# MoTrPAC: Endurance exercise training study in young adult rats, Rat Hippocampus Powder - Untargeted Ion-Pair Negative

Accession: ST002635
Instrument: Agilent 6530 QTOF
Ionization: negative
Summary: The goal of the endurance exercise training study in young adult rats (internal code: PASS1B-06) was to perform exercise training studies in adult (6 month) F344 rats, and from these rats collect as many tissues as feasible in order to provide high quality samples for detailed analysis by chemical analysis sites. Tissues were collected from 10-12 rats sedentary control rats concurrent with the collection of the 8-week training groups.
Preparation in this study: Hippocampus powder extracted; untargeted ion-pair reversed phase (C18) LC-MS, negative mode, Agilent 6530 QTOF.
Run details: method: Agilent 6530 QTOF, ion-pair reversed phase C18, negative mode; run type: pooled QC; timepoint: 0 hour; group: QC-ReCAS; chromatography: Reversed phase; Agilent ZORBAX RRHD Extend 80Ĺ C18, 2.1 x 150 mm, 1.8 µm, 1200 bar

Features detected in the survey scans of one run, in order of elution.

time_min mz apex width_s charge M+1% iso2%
11.71 1122.995 7.9e2 18 - - -
11.74 656.831 1.5e3 35 - - -
11.74 465.226 6.8e2 8 - - -
11.78 259.001 1.1e3 13 - - -
11.79 357.313 1.6e3 5 - - -
11.81 911.763 1.9e3 36 - - -
11.84 485.334 8.5e2 11 - - -
11.89 116.929 6.7e2 12 - - -
11.93 339.302 2.2e3 11 - - -
11.93 244.986 1.5e3 11 - - -
11.94 180.989 9.5e2 10 - - -
11.94 667.624 7.4e2 13 - - -
11.96 509.189 7.6e2 14 - - -
11.99 276.990 7.3e2 9 - - -
12.03 730.620 8.9e2 45 - - -
12.04 808.597 1.2e3 33 1 67 -
12.08 432.272 1.8e3 11 1 37 -
12.14 1166.696 1.4e3 24 - - -
12.14 357.310 8.3e2 8 - - -
12.14 403.299 6.8e2 10 - - -
12.16 836.149 7.1e2 8 - - -
12.18 984.079 7.3e2 5 - - -
12.19 469.029 1.2e3 8 - - -
12.21 387.025 9.0e2 13 - - -
12.21 389.240 8.4e2 14 - - -
12.23 669.006 1.1e3 15 - - -
12.23 633.033 8.5e2 17 - - -
12.23 711.996 8.3e2 16 - - -
12.24 627.018 1.3e3 12 - - -
12.24 472.004 1.0e3 12 - - -
12.24 751.007 9.6e2 4 - - -
12.24 636.005 7.3e2 10 - - -
12.26 59.015 2.5e3 17 - - -
12.26 587.004 1.6e3 17 - - -
12.26 674.955 1.1e3 6 - - -
12.26 538.997 1.1e3 10 - - -
12.26 507.974 9.8e2 19 - - -
12.26 276.992 9.7e2 13 - - -
12.26 709.020 9.2e2 15 - - -
12.26 131.945 8.6e2 6 - - -
